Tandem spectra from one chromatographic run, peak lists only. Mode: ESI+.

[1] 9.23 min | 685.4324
short (up to 10%): m/z 152.149	264.306	432.303	619.505	627.790	683.348
medium (10 to 50%): m/z 83.102	158.963	226.946	252.871	378.902	430.909	474.965	531.043	536.114	546.822	633.863	644.935	663.013	670.212	671.769	677.088	681.596	682.583	683.447
tall (over 50%): m/z 685.427

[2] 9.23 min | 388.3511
short (up to 10%): m/z 181.158
medium (10 to 50%): m/z 157.941	192.945	235.123	252.973	314.705	349.959	368.942	386.028	386.294
tall (over 50%): m/z 388.354

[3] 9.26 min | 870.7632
medium (10 to 50%): m/z 226.945	253.876	266.242	284.006	285.067	352.844	354.903	429.354	431.915	432.921	498.895	506.763	559.155	567.890	599.873	702.837	735.638	737.344	767.991	770.845	828.800	868.214	869.192
tall (over 50%): m/z 158.967	362.930	410.166	566.887	624.300	634.877	786.758	794.015	803.008	808.743	827.586	851.059	868.569

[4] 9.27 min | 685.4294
short (up to 10%): m/z 135.001	162.945	184.892	199.104	230.927	235.007	243.932	268.970	270.988	315.200	329.251	345.244	410.848	430.921	447.898	485.245	496.010	503.319	552.164	570.949	579.905	644.102	650.970	660.091	661.396	671.812	682.427	682.773	683.445	683.661	683.815
medium (10 to 50%): m/z 158.962	226.948	667.449
tall (over 50%): m/z 685.437

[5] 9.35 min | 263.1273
medium (10 to 50%): m/z 180.987	261.103	261.116
tall (over 50%): m/z 148.102	242.871	261.135

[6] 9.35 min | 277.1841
medium (10 to 50%): m/z 275.125
tall (over 50%): m/z 116.058

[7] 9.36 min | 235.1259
medium (10 to 50%): m/z 135.052	210.900	214.004
tall (over 50%): m/z 235.126

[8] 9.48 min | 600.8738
short (up to 10%): m/z 124.927	375.343	598.393
medium (10 to 50%): m/z 90.990	158.963	226.953	252.882	260.130	327.909	415.484	430.921	463.199	466.246	469.323	531.238	563.404	567.929	597.313	598.617	599.314
tall (over 50%): m/z 362.923	430.909	498.898	566.880

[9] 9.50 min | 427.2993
short (up to 10%): m/z 208.977	228.084	275.290	421.298
medium (10 to 50%): m/z 86.900	133.052	158.966	192.979	196.794	209.227	294.947	362.908	425.292	425.368	427.300
tall (over 50%): m/z 226.949

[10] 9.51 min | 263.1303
tall (over 50%): m/z 180.993	204.188	229.843	242.235	261.130

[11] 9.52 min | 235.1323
medium (10 to 50%): m/z 180.038	187.121	220.115
tall (over 50%): m/z 235.130

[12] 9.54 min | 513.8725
short (up to 10%): m/z 228.867	367.942
medium (10 to 50%): m/z 226.947	242.927	243.930	309.885	312.050	316.375	319.054	406.479	427.168	447.912	449.261	503.995	511.417	511.818
tall (over 50%): m/z 513.876

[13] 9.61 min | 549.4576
short (up to 10%): m/z 181.129	226.953	248.072	277.211	284.974	294.958	361.382	371.148	384.455	404.007	410.889	434.663	434.891	451.727	521.058	534.482	542.355	546.349	547.352
medium (10 to 50%): m/z 205.972	295.231	350.806	498.901	513.877	518.503
tall (over 50%): m/z 549.466

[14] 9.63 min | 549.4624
short (up to 10%): m/z 187.064	235.270	277.222	293.217	341.023	448.838	462.531
medium (10 to 50%): m/z 206.195	221.173	226.947	294.937	295.241	352.901	362.920	399.777	501.438	513.881	547.070	547.838
tall (over 50%): m/z 549.459

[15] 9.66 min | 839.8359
medium (10 to 50%): m/z 90.973	131.874	158.962	177.974	214.820	226.979	228.963	350.772	362.920	363.921	426.867	498.896	499.899	553.203	558.497	634.880	635.474	635.862	636.875	702.973	703.860	704.850	766.685	770.859	771.874	775.666	808.036	822.036	826.745	835.702	836.537	837.755
tall (over 50%): m/z 226.949	430.911	566.886	702.860

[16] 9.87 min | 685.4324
short (up to 10%): m/z 158.956	226.954	352.878	354.810	362.930	369.367	430.931	522.571	566.886	615.337	630.082	656.293	663.820	669.673	682.575	682.611	683.303	683.485	683.612	683.657	683.693
tall (over 50%): m/z 685.437

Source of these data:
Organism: Homo sapiens
MS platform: maXis
Preparation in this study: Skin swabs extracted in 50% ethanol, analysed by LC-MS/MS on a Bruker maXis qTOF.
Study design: Skin swab samples were collected from 17 facial spots of one volunteer every day for 10 days to map the skin surface chemistry over time. Beauty products used by the subject were also analysed to relate skin molecules to product exposure.
Run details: time: day 2; material: facial skin swab
Project: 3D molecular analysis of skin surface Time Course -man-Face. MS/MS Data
